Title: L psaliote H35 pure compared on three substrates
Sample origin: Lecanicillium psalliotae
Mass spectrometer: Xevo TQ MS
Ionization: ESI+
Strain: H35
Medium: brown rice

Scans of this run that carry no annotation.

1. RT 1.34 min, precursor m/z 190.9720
(65.959, 8); (90.902, 9); (103.059, 18); (109.948, 7); (109.971, 15); (110.050, 7); (116.957, 8); (116.989, 17); (129.013, 9); (130.043, 56); (134.071, 12); (135.010, 18); (135.045, 12); (150.960, 24); (151.012, 9); (152.959, 10); (155.029, 13); (156.019, 12); (156.034, 12); (159.015, 11); (161.060, 13); (172.017, 12); (173.000, 38); (173.024, 7); (173.042, 15); (174.035, 100); (175.033, 9); (177.056, 11)

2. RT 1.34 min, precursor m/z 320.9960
(130.995, 29); (143.029, 36); (145.007, 35); (145.017, 30); (163.017, 98); (177.034, 42); (188.030, 23); (191.013, 85); (197.060, 17); (201.005, 20); (203.185, 23); (210.030, 17); (212.992, 47); (214.921, 24); (215.011, 22); (229.018, 20); (229.961, 22); (235.058, 22); (236.038, 19); (259.054, 88); (267.045, 23); (277.027, 27); (277.091, 24); (286.034, 25); (286.052, 18); (303.116, 20); (304.036, 100); (306.026, 20)

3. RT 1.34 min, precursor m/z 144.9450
(60.992, 8); (78.998, 26); (86.018, 20); (87.024, 5); (88.980, 23); (98.060, 5); (101.964, 5); (105.954, 6); (121.028, 13); (127.056, 9); (128.050, 28); (130.007, 100)

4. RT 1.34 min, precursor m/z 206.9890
(102.979, 7); (107.048, 7); (128.032, 5); (132.045, 22); (133.046, 5); (137.058, 5); (138.959, 5); (138.968, 8); (144.044, 19); (144.958, 8); (146.967, 20); (147.003, 7); (159.031, 5); (160.040, 7); (164.971, 9); (164.980, 22); (166.958, 12); (182.995, 5); (184.965, 7); (188.035, 100); (188.059, 7); (189.038, 13); (190.995, 11); (191.023, 12); (191.035, 54); (192.038, 15); (192.971, 7); (193.016, 6)

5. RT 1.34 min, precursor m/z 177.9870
(98.963, 7); (109.048, 5); (132.042, 6); (136.040, 8); (150.054, 100); (151.056, 9); (160.040, 22); (162.077, 20); (163.075, 5)

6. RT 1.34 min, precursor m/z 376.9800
(119.042, 22); (153.010, 27); (155.987, 12); (188.030, 17); (211.009, 18); (225.001, 16); (226.882, 23); (236.000, 23); (239.989, 12); (256.966, 17); (257.013, 19); (261.037, 17); (265.032, 45); (286.341, 32); (301.032, 13); (314.966, 16); (315.057, 60); (316.034, 14); (331.060, 15); (332.041, 12); (335.044, 30); (335.163, 58); (345.024, 100); (359.022, 19); (359.054, 40); (360.054, 16); (361.999, 12); (363.031, 21)

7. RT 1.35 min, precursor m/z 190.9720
(107.903, 11); (112.035, 16); (118.974, 10); (121.016, 10); (122.969, 10); (124.970, 12); (125.098, 10); (126.007, 12); (130.048, 24); (132.967, 13); (135.048, 34); (145.008, 39); (146.977, 14); (147.024, 11); (148.984, 10); (149.023, 28); (149.094, 13); (150.970, 16); (153.062, 15); (163.041, 25); (173.001, 42); (173.011, 18); (173.042, 24); (174.033, 100); (174.060, 11); (175.035, 12); (177.039, 10); (177.058, 11)

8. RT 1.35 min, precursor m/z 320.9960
(93.015, 26); (119.029, 50); (124.867, 53); (130.988, 20); (133.057, 21); (142.994, 50); (145.007, 78); (145.043, 43); (147.982, 24); (149.003, 21); (151.156, 22); (163.020, 55); (171.022, 33); (173.002, 27); (174.966, 21); (177.030, 37); (184.990, 21); (185.876, 28); (189.038, 28); (191.012, 100); (215.016, 26); (216.107, 27); (239.021, 25); (239.956, 20); (260.001, 27); (303.025, 27); (304.045, 77); (306.031, 43)

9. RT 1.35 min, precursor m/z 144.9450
(78.998, 20); (86.017, 23); (88.979, 11); (88.987, 8); (93.035, 8); (102.018, 7); (102.953, 5); (121.023, 5); (128.052, 13); (130.009, 100)

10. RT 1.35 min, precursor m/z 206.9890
(102.977, 8); (116.053, 8); (126.947, 12); (132.044, 38); (136.991, 8); (137.058, 8); (138.968, 27); (144.047, 17); (145.052, 7); (145.956, 7); (146.969, 37); (147.002, 8); (147.969, 8); (154.994, 7); (160.039, 16); (164.980, 52); (165.987, 6); (166.956, 25); (173.947, 15); (182.985, 6); (184.988, 7); (188.035, 100); (189.039, 13); (190.995, 41); (191.034, 91); (192.036, 9); (192.964, 7); (192.976, 12)

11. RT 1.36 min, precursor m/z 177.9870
(94.914, 4); (95.973, 10); (96.963, 8); (98.961, 10); (106.025, 6); (109.029, 5); (132.046, 11); (150.055, 100); (151.048, 5); (151.060, 8); (152.039, 4); (159.024, 5); (160.040, 13); (162.074, 11); (162.084, 7); (163.056, 4)

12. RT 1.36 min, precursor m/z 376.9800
(129.007, 13); (156.022, 12); (193.025, 16); (204.950, 13); (224.134, 14); (231.042, 25); (233.002, 17); (241.077, 11); (245.976, 15); (246.939, 29); (248.961, 13); (276.007, 20); (277.001, 12); (315.053, 49); (317.015, 12); (317.032, 12); (318.018, 11); (331.037, 11); (332.053, 16); (333.025, 11); (335.162, 75); (336.170, 12); (345.017, 100); (349.037, 13); (359.032, 48); (359.056, 16); (360.059, 34); (363.027, 30)

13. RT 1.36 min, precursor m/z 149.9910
(81.036, 10); (92.055, 46); (95.031, 4); (95.066, 5); (104.049, 5); (106.068, 5); (108.046, 16); (109.025, 16); (109.047, 4); (110.027, 10); (110.036, 11); (110.060, 13); (112.983, 7); (121.026, 20); (122.060, 5); (125.058, 4); (131.014, 16); (135.031, 100); (135.073, 5); (135.144, 4); (136.015, 10); (136.026, 5); (136.041, 7); (148.037, 5)

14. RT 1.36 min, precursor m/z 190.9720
(113.006, 10); (116.995, 28); (128.028, 13); (128.999, 12); (130.046, 100); (134.950, 12); (135.000, 33); (135.045, 19); (146.031, 15); (146.105, 23); (146.976, 17); (147.033, 19); (150.962, 43); (151.031, 40); (152.060, 11); (155.035, 12); (155.176, 21); (156.022, 27); (157.017, 11); (160.043, 11); (168.983, 15); (173.003, 72); (173.017, 14); (173.041, 35); (174.030, 56); (174.148, 46); (177.056, 15); (181.959, 12)

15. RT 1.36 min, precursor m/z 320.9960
(114.944, 18); (128.030, 24); (129.011, 17); (133.053, 33); (145.002, 57); (145.048, 18); (163.018, 100); (186.966, 18); (188.053, 30); (191.014, 70); (203.047, 26); (204.986, 29); (217.031, 84); (217.998, 17); (220.919, 21); (235.893, 27); (239.997, 15); (247.134, 29); (262.925, 58); (263.043, 16); (265.920, 15); (275.038, 32); (276.002, 18); (277.027, 19); (281.865, 17); (303.027, 27); (304.041, 39); (305.067, 23)

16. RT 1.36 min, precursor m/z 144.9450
(60.985, 5); (78.997, 32); (86.018, 11); (88.982, 43); (91.051, 11); (94.064, 5); (102.014, 10); (117.071, 21); (119.999, 5); (127.051, 5); (128.046, 8); (129.051, 4); (130.009, 100)

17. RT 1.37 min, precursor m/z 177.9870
(109.030, 6); (132.044, 8); (136.039, 5); (150.055, 100); (151.061, 6); (160.040, 15); (162.078, 12)

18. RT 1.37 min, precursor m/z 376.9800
(173.948, 21); (181.008, 18); (200.015, 17); (205.065, 17); (219.015, 27); (252.187, 21); (262.037, 21); (287.061, 21); (301.038, 29); (315.050, 90); (317.014, 26); (317.030, 53); (318.026, 28); (319.900, 18); (331.050, 41); (333.021, 22); (333.289, 21); (334.149, 17); (335.030, 18); (335.164, 100); (337.220, 27); (338.174, 61); (341.063, 39); (345.021, 78); (358.056, 38); (359.025, 24); (359.047, 94); (360.175, 20)

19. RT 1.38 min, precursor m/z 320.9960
(90.026, 17); (119.028, 79); (142.984, 40); (145.006, 83); (145.045, 54); (145.968, 35); (149.000, 62); (151.993, 30); (163.017, 100); (177.028, 17); (188.041, 33); (191.012, 57); (200.000, 22); (200.998, 24); (211.041, 20); (217.019, 32); (242.047, 18); (243.001, 17); (251.055, 20); (262.913, 22); (267.100, 18); (274.026, 22); (276.072, 22); (279.006, 20); (281.935, 28); (296.050, 33); (303.034, 22); (304.030, 28)

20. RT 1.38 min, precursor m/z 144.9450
(78.998, 18); (81.001, 5); (86.014, 6); (88.980, 22); (102.016, 8); (103.014, 7); (104.024, 8); (117.070, 5); (121.024, 7); (128.049, 10); (130.009, 100)

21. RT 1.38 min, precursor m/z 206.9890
(102.981, 6); (118.972, 11); (120.953, 7); (120.991, 7); (121.104, 5); (132.045, 18); (136.983, 12); (137.060, 6); (138.963, 20); (144.046, 16); (144.956, 10); (146.969, 62); (147.968, 10); (148.983, 6); (160.038, 13); (164.980, 100); (165.000, 5); (165.016, 10); (166.958, 35); (170.036, 5); (182.987, 18); (188.034, 68); (189.033, 9); (190.993, 47); (191.034, 89); (191.153, 7); (192.039, 6); (192.975, 13)

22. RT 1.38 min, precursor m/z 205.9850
(102.978, 9); (104.960, 5); (118.975, 9); (120.990, 8); (132.044, 20); (135.013, 4); (135.046, 6); (136.003, 4); (138.962, 18); (142.894, 6); (144.045, 12); (146.968, 47); (147.004, 7); (147.970, 8); (156.973, 7); (164.980, 100); (165.009, 8); (165.980, 5); (166.959, 28); (167.971, 5); (169.014, 5); (182.993, 5); (184.968, 8); (188.034, 71); (189.035, 5); (190.994, 31); (191.033, 49); (192.041, 5)

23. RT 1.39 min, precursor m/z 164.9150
(83.930, 20); (100.955, 18); (102.948, 20); (109.118, 53); (121.100, 25); (122.059, 44); (123.044, 18); (124.948, 8); (124.955, 30); (130.010, 21); (147.018, 29); (148.022, 20); (148.042, 100); (148.075, 16); (149.017, 28); (149.029, 14); (150.024, 41); (150.055, 35); (150.091, 39); (151.027, 94); (151.035, 29); (153.018, 26)

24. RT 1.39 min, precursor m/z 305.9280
(136.060, 14); (154.043, 10); (159.024, 13); (163.014, 12); (167.946, 14); (173.005, 12); (175.055, 11); (180.043, 32); (183.130, 8); (187.029, 7); (203.045, 9); (217.856, 11); (236.071, 8); (238.927, 17); (245.031, 26); (246.051, 10); (248.011, 100); (249.013, 7); (250.946, 8); (251.041, 13); (261.052, 18); (262.033, 10); (264.066, 32); (266.022, 17); (266.040, 11); (288.052, 10); (289.038, 20); (292.064, 12)

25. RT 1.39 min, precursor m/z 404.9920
(187.992, 19); (189.034, 20); (237.976, 12); (238.070, 21); (261.977, 21); (275.000, 15); (278.972, 13); (281.147, 18); (281.966, 18); (289.043, 28); (295.354, 18); (301.030, 18); (303.012, 13); (315.022, 15); (317.023, 32); (321.019, 54); (338.988, 21); (345.005, 42); (345.020, 100); (345.053, 12); (347.826, 17); (360.101, 35); (361.100, 15); (362.067, 19); (363.029, 69); (366.928, 24); (369.031, 20); (371.036, 16)

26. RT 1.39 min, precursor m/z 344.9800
(130.046, 22); (142.993, 19); (144.958, 22); (159.020, 21); (160.004, 15); (171.040, 25); (200.992, 20); (215.004, 42); (217.979, 19); (218.872, 55); (218.998, 19); (219.963, 16); (223.940, 52); (225.071, 23); (228.989, 20); (242.978, 20); (242.994, 20); (259.958, 29); (261.978, 100); (262.982, 39); (269.041, 23); (299.102, 15); (305.014, 31); (305.048, 14); (305.981, 17); (308.035, 33); (331.048, 21); (334.049, 23)

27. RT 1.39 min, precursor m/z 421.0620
(163.142, 18); (173.006, 22); (186.985, 15); (187.146, 23); (196.143, 23); (206.040, 25); (212.950, 43); (214.961, 17); (220.991, 27); (232.990, 18); (261.034, 17); (262.030, 33); (275.784, 15); (280.041, 16); (289.018, 15); (333.023, 24); (334.029, 31); (334.048, 21); (342.987, 30); (345.011, 78); (359.042, 56); (361.013, 100); (363.026, 28); (364.043, 20); (377.032, 29); (379.987, 16); (380.158, 18); (402.229, 20)

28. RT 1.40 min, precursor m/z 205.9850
(102.980, 9); (116.995, 5); (120.992, 4); (122.963, 7); (132.044, 16); (135.034, 6); (136.986, 5); (138.963, 20); (144.044, 27); (145.050, 5); (146.968, 73); (147.968, 8); (148.946, 5); (160.037, 9); (164.980, 100); (165.976, 7); (166.957, 42); (166.977, 7); (167.973, 7); (182.991, 13); (184.965, 13); (188.033, 76); (189.032, 6); (189.046, 9); (190.992, 13); (191.004, 9); (191.035, 57)

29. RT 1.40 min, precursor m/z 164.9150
(79.055, 25); (83.929, 17); (84.960, 13); (85.047, 13); (92.049, 10); (94.998, 13); (113.962, 11); (118.028, 27); (122.038, 27); (122.067, 10); (128.059, 17); (130.010, 11); (133.025, 11); (136.035, 33); (136.056, 10); (137.052, 15); (140.033, 11); (140.064, 11); (146.024, 29); (147.043, 13); (148.018, 39); (148.042, 23); (149.026, 50); (149.040, 20); (149.058, 19); (150.048, 100); (151.028, 30); (151.074, 12)

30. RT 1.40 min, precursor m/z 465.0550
(161.049, 34); (188.975, 30); (262.952, 29); (294.044, 66); (307.045, 23); (317.022, 34); (318.984, 24); (321.051, 24); (331.996, 32); (333.002, 23); (333.968, 34); (334.939, 26); (335.035, 85); (348.039, 34); (349.014, 39); (349.052, 37); (351.002, 33); (359.034, 100); (377.044, 69); (384.065, 48); (389.031, 31); (401.071, 62); (402.037, 28); (402.071, 23); (405.017, 25); (405.045, 28); (419.034, 39); (433.031, 30)

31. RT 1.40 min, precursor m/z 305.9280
(158.987, 11); (159.028, 22); (172.998, 14); (174.930, 19); (175.108, 10); (177.054, 11); (183.006, 13); (191.033, 15); (207.027, 18); (211.034, 12); (219.021, 11); (219.969, 12); (236.074, 12); (243.028, 12); (248.016, 100); (249.012, 32); (250.015, 17); (261.057, 10); (264.053, 17); (264.070, 65); (266.020, 46); (287.985, 12); (289.014, 20); (289.043, 43); (289.078, 10); (290.024, 16); (290.164, 10); (292.059, 26)

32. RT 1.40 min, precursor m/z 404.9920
(143.087, 8); (167.062, 8); (173.035, 8); (229.008, 8); (250.948, 8); (254.025, 7); (261.041, 11); (261.975, 25); (262.989, 11); (275.015, 7); (284.016, 8); (289.031, 24); (293.031, 7); (301.029, 23); (304.031, 7); (308.023, 8); (317.023, 25); (321.014, 14); (332.900, 10); (344.868, 8); (345.020, 100); (347.178, 7); (348.007, 10); (349.010, 25); (360.109, 12); (363.025, 9); (363.048, 17); (391.017, 9)

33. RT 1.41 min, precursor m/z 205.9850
(102.979, 7); (107.049, 5); (126.946, 5); (132.045, 22); (136.983, 8); (138.964, 14); (144.041, 6); (146.023, 7); (146.969, 72); (147.007, 7); (160.040, 13); (164.978, 100); (165.982, 5); (166.958, 43); (166.979, 5); (182.986, 10); (184.971, 8); (188.034, 77); (189.034, 5); (190.992, 19); (191.034, 64)

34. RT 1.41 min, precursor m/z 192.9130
(108.960, 6); (111.994, 12); (113.966, 17); (123.086, 14); (130.037, 13); (134.059, 11); (134.985, 8); (135.008, 16); (136.009, 9); (136.051, 7); (136.986, 100); (138.019, 8); (138.057, 14); (150.980, 12); (151.023, 29); (151.980, 20); (153.014, 13); (154.992, 28); (156.024, 12); (165.061, 10); (167.072, 7); (174.035, 57); (174.046, 11); (175.034, 9); (175.140, 13); (179.018, 7); (181.009, 9); (181.021, 52)

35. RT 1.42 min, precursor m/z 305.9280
(114.951, 14); (136.081, 16); (152.045, 12); (156.990, 14); (164.868, 22); (172.996, 10); (180.044, 20); (192.012, 16); (205.047, 14); (222.961, 11); (234.937, 10); (236.069, 20); (244.063, 10); (248.013, 100); (249.016, 14); (261.004, 12); (262.042, 13); (264.065, 46); (266.023, 54); (267.132, 15); (274.046, 24); (288.022, 13); (289.027, 15); (289.045, 12); (291.018, 16); (291.047, 26); (292.044, 17); (292.060, 16)

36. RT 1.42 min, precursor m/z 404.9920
(126.996, 7); (146.017, 13); (232.982, 10); (261.026, 6); (289.038, 10); (301.022, 10); (304.020, 18); (314.952, 6); (315.048, 11); (317.022, 27); (320.125, 15); (321.021, 21); (321.907, 8); (322.018, 7); (335.024, 17); (335.076, 9); (341.237, 7); (345.017, 100); (345.036, 19); (346.020, 25); (346.041, 8); (349.008, 10); (359.040, 8); (363.029, 28); (364.033, 7); (369.036, 12); (387.424, 8); (391.076, 7)

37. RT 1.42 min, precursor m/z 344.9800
(162.060, 13); (195.028, 15); (202.008, 11); (210.035, 14); (212.985, 14); (229.022, 14); (230.886, 21); (234.039, 17); (241.057, 12); (242.954, 18); (245.999, 19); (256.993, 24); (257.019, 17); (259.970, 47); (260.997, 18); (261.979, 100); (262.978, 24); (282.050, 18); (289.996, 23); (299.051, 13); (303.001, 22); (305.032, 19); (305.077, 12); (305.964, 16); (306.971, 11); (327.153, 28); (328.039, 14); (328.085, 13)

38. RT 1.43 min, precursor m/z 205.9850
(102.981, 4); (116.997, 6); (132.042, 18); (132.052, 6); (136.989, 7); (138.959, 5); (144.045, 25); (146.970, 35); (147.005, 6); (160.038, 14); (163.039, 6); (163.053, 8); (164.008, 5); (164.980, 61); (165.055, 7); (165.982, 8); (166.958, 27); (167.962, 5); (178.049, 5); (182.991, 15); (184.970, 8); (188.033, 90); (189.041, 10); (189.154, 5); (190.996, 22); (191.033, 100); (192.033, 5)

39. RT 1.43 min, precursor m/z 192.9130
(113.957, 27); (116.995, 46); (118.968, 56); (118.979, 25); (122.962, 24); (132.953, 41); (135.006, 26); (135.055, 38); (135.116, 37); (136.970, 61); (136.985, 100); (140.032, 24); (149.019, 33); (151.025, 52); (151.077, 29); (153.015, 32); (153.042, 46); (154.008, 46); (154.046, 29); (154.993, 32); (158.996, 24); (174.034, 99); (175.026, 24); (178.016, 40); (178.047, 24); (178.060, 26); (179.069, 33); (181.019, 56)

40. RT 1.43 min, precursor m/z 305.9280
(113.972, 11); (129.874, 15); (136.063, 12); (155.023, 25); (157.963, 14); (173.866, 11); (174.954, 10); (177.031, 10); (182.946, 17); (187.021, 12); (207.037, 10); (208.038, 11); (210.875, 10); (223.048, 10); (224.002, 10); (224.945, 11); (232.073, 10); (236.065, 13); (248.010, 100); (249.018, 10); (250.976, 16); (254.870, 17); (264.061, 57); (266.023, 28); (275.050, 24); (289.033, 11); (292.048, 11); (292.074, 44)

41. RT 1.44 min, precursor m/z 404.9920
(240.050, 6); (247.013, 7); (261.006, 5); (261.986, 7); (288.987, 5); (289.027, 11); (301.024, 12); (302.000, 15); (314.893, 6); (317.004, 6); (317.022, 6); (318.053, 7); (318.976, 6); (319.201, 5); (321.016, 11); (324.127, 5); (325.191, 5); (345.019, 100); (346.022, 17); (349.016, 9); (350.021, 5); (355.026, 5); (359.048, 5); (363.025, 15); (363.045, 10); (364.899, 5); (368.017, 11); (369.033, 13)

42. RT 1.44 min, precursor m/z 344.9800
(142.937, 11); (184.992, 22); (185.162, 13); (188.039, 22); (190.925, 17); (224.824, 15); (231.967, 16); (243.001, 19); (244.195, 15); (246.831, 11); (257.963, 11); (258.864, 15); (261.977, 100); (262.952, 21); (262.980, 57); (263.020, 12); (270.157, 14); (275.029, 15); (276.986, 12); (284.827, 12); (288.977, 12); (302.027, 14); (303.955, 15); (305.033, 11); (305.066, 14); (305.967, 74); (306.015, 12); (330.060, 24)

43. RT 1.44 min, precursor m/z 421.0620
(141.972, 23); (167.047, 24); (175.919, 29); (213.037, 18); (221.003, 26); (222.016, 21); (248.982, 18); (276.947, 32); (276.992, 42); (283.101, 28); (305.029, 37); (309.974, 26); (315.038, 24); (317.022, 22); (317.090, 26); (321.011, 40); (334.026, 28); (345.021, 100); (359.027, 95); (359.170, 20); (361.014, 70); (362.022, 45); (363.020, 41); (364.015, 18); (367.945, 24); (378.040, 24); (383.236, 25); (405.138, 19)

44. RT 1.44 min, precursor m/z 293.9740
(57.902, 17); (71.001, 14); (122.046, 15); (122.157, 16); (161.920, 38); (165.063, 32); (165.119, 15); (166.022, 23); (169.007, 17); (175.009, 32); (191.033, 71); (207.063, 17); (208.018, 14); (214.009, 31); (219.063, 22); (226.000, 14); (233.909, 19); (234.748, 16); (241.227, 14); (247.049, 14); (248.074, 29); (255.002, 17); (258.983, 16); (261.330, 26); (275.054, 100); (276.053, 48)

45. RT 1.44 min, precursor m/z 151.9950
(70.955, 13); (72.941, 24); (92.044, 5); (92.051, 13); (96.047, 9); (108.049, 6); (110.035, 60); (111.062, 4); (113.954, 9); (113.967, 9); (124.058, 4); (125.044, 16); (126.046, 18); (133.044, 4); (134.040, 6); (135.027, 100); (136.014, 12); (136.025, 5); (136.041, 6); (137.039, 5); (138.074, 5)

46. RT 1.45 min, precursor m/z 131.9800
(61.011, 12); (77.040, 47); (78.036, 65); (104.048, 100); (105.036, 39); (106.037, 8); (106.070, 9); (106.077, 9); (115.001, 7); (117.054, 7)

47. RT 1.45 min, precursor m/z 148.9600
(65.039, 5); (78.999, 57); (81.001, 6); (86.017, 45); (88.981, 54); (92.048, 20); (93.035, 31); (93.061, 4); (102.091, 7); (103.008, 5); (103.052, 7); (105.035, 22); (106.996, 6); (110.030, 9); (110.058, 30); (110.067, 4); (112.047, 5); (119.081, 22); (121.028, 40); (122.063, 11); (130.007, 100); (131.007, 4); (131.015, 15); (135.032, 54)

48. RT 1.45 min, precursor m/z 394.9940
(242.003, 16); (263.096, 14); (268.039, 12); (289.030, 24); (289.997, 18); (292.822, 17); (293.017, 40); (293.996, 19); (303.008, 30); (305.023, 26); (312.318, 14); (317.024, 17); (321.017, 100); (333.014, 12); (333.057, 15); (335.027, 15); (337.061, 30); (345.021, 21); (349.026, 12); (349.054, 15); (355.236, 13); (358.987, 14); (359.046, 37); (366.073, 15); (376.988, 26); (377.009, 89); (377.035, 12); (379.023, 47)

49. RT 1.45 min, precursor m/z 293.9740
(155.990, 9); (170.018, 17); (181.047, 11); (191.034, 39); (192.037, 9); (205.018, 20); (206.877, 9); (208.051, 12); (219.070, 13); (236.982, 14); (238.948, 10); (246.985, 10); (247.062, 49); (252.046, 16); (252.081, 9); (253.066, 8); (254.033, 11); (256.259, 11); (256.992, 9); (258.150, 9); (261.004, 13); (265.061, 15); (275.053, 100); (276.039, 9); (277.032, 9); (277.057, 9); (278.982, 9); (283.005, 9)

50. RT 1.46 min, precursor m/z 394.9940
(123.115, 18); (191.062, 19); (275.020, 18); (275.043, 21); (277.027, 24); (287.011, 19); (289.024, 22); (293.016, 22); (305.015, 21); (318.048, 26); (319.022, 32); (320.977, 20); (321.019, 96); (330.040, 18); (333.204, 18); (339.029, 19); (345.022, 67); (349.011, 24); (354.008, 29); (355.197, 20); (358.996, 30); (359.027, 34); (359.040, 26); (361.010, 100); (362.019, 24); (377.005, 78); (378.014, 28); (379.019, 23)

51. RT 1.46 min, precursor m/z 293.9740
(153.013, 7); (159.019, 7); (160.083, 11); (161.917, 11); (163.060, 6); (189.923, 6); (191.033, 47); (191.068, 13); (195.031, 7); (200.013, 6); (201.049, 17); (216.756, 7); (218.062, 7); (238.031, 10); (247.059, 10); (247.089, 6); (249.033, 6); (252.003, 8); (252.033, 9); (253.040, 9); (255.871, 11); (257.042, 6); (258.066, 8); (275.051, 100); (275.947, 14); (276.056, 24); (277.031, 8); (278.146, 6)
